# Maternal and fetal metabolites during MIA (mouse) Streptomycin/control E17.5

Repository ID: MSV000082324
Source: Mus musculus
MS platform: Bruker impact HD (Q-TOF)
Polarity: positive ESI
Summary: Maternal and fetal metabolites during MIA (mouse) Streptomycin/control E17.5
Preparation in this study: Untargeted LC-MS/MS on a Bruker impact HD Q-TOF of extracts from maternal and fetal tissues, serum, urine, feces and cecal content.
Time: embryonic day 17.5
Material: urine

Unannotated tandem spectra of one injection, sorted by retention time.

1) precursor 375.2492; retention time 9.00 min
mz,intensity
375.252,100
357.082,14
156.130,12
85.097,11
286.842,11
355.252,10
152.068,10
310.835,10
84.079,7
309.850,7

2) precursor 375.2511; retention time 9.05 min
mz,intensity
375.249,100
338.965,15
333.898,15
237.014,14
144.077,13
281.897,13
351.087,12
309.931,11
197.132,10
218.061,10

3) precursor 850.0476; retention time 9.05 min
mz,intensity
808.005,100
850.037,21
809.015,16
451.961,13
713.037,13
678.020,13
807.631,11
431.937,10
697.020,10
784.682,10

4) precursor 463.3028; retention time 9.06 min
mz,intensity
463.302,100
412.872,8
286.986,7
275.948,6
338.960,5
380.951,5
288.894,5
226.900,5
231.004,5
237.888,5

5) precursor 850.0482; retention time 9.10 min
mz,intensity
808.000,100
809.010,35
850.046,33
721.554,11
702.678,10
564.975,10
626.642,10
727.388,9
741.887,9
175.982,8

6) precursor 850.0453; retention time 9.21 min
mz,intensity
808.004,100
850.042,33
809.012,18
635.975,14
675.980,11
686.749,11
835.086,8
175.990,8
435.815,7
789.622,7

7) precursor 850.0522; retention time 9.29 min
mz,intensity
808.003,100
850.047,36
808.068,11
361.435,9
810.002,9
675.981,9
807.910,8
245.946,8
672.714,8
199.806,8

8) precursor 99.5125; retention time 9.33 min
mz,intensity
97.011,100
88.005,96
96.007,40
87.002,34

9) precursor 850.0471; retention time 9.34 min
mz,intensity
807.996,100
850.048,31
809.003,27
675.979,16
663.939,11
563.960,10
83.021,9
409.878,9
808.710,9
349.984,9

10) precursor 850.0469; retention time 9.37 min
mz,intensity
808.005,100
850.053,38
809.000,19
446.337,10
110.069,8
543.966,8
787.112,8
149.927,7
443.034,7
424.895,6

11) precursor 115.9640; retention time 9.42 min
mz,intensity
115.965,100
92.948,27
91.957,6
111.950,6
108.959,6
74.934,5
110.962,5

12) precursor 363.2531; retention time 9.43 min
mz,intensity
314.774,100
323.237,82
188.968,59
189.131,56
174.902,51
212.870,51
258.876,51
307.880,51
238.913,44
361.147,44

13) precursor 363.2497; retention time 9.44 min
mz,intensity
363.249,100
305.249,12
83.026,11
295.986,11
281.986,11
202.897,10
345.297,10
338.867,9
345.244,9
294.934,9

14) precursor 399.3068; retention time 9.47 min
mz,intensity
399.307,100
337.107,23
353.888,14
397.432,12
83.011,11
268.004,9
334.854,9
340.864,9
363.244,9
397.318,9

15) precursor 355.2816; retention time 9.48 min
mz,intensity
355.280,100
291.846,19
331.299,13
220.911,10
309.715,9
137.053,9
117.070,8
296.817,8
328.897,8
294.923,8

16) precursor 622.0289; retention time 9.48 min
mz,intensity
622.028,100
351.965,13
290.925,12
329.312,10
118.081,10
540.018,10
540.715,9
619.360,9
619.432,8
347.838,8

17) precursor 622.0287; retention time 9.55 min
mz,intensity
619.438,100
622.031,63
620.444,53
558.026,11
619.383,8
619.336,8
402.212,5
133.971,5
477.894,5
555.676,5

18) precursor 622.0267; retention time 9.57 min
mz,intensity
619.438,100
622.027,53
620.450,35
619.373,13
498.663,6
550.346,6
504.732,5
512.729,5
175.034,5
240.074,5

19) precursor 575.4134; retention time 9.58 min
mz,intensity
575.411,100
572.452,9
550.080,5
540.006,4
115.966,4
89.062,4
514.747,4
543.040,4
532.041,4
432.057,3

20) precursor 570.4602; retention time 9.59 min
mz,intensity
133.087,100
177.114,98
371.231,95
89.058,66
221.138,54
372.214,37
530.773,34
99.072,33
535.140,33
134.091,32

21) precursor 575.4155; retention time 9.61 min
mz,intensity
575.414,100
426.454,9
85.100,8
394.293,8
514.847,7
552.510,7
538.466,7
361.419,6
288.933,6
538.011,6

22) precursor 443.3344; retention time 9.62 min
mz,intensity
443.339,100
339.886,5
441.319,5
299.051,3
302.830,3
419.174,3
168.980,3
326.837,3
248.998,3
403.756,3

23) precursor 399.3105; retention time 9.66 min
mz,intensity
399.307,100
83.020,12
311.303,8
345.899,7
377.985,6
234.934,6
366.837,6
125.019,6
274.975,6
324.004,6

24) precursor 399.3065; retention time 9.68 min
mz,intensity
399.306,100
337.095,12
378.014,12
214.851,9
229.851,9
351.833,9
373.894,8
83.087,8
375.736,8
278.895,7

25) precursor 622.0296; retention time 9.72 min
mz,intensity
622.026,100
619.437,62
619.361,19
80.950,13
259.801,12
533.359,12
546.023,11
208.929,11
337.107,10
384.786,10

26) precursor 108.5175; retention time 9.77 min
mz,intensity
87.006,100
97.017,59
85.010,38
96.010,38
98.015,36

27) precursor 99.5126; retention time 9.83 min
mz,intensity
97.011,100
88.004,24
96.014,13
86.992,9
88.024,8
90.948,8
94.085,8

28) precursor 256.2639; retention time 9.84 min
mz,intensity
256.264,100
233.899,11
152.110,9
195.040,9
228.885,7
218.863,6
228.177,6
215.891,5
134.962,4
234.943,4

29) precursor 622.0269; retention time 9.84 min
mz,intensity
622.034,100
208.025,18
619.355,16
269.936,14
478.676,14
558.021,13
243.868,12
280.913,12
315.069,11
485.119,11

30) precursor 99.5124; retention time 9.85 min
mz,intensity
97.009,100
87.007,48
88.004,33
74.937,14
83.994,11
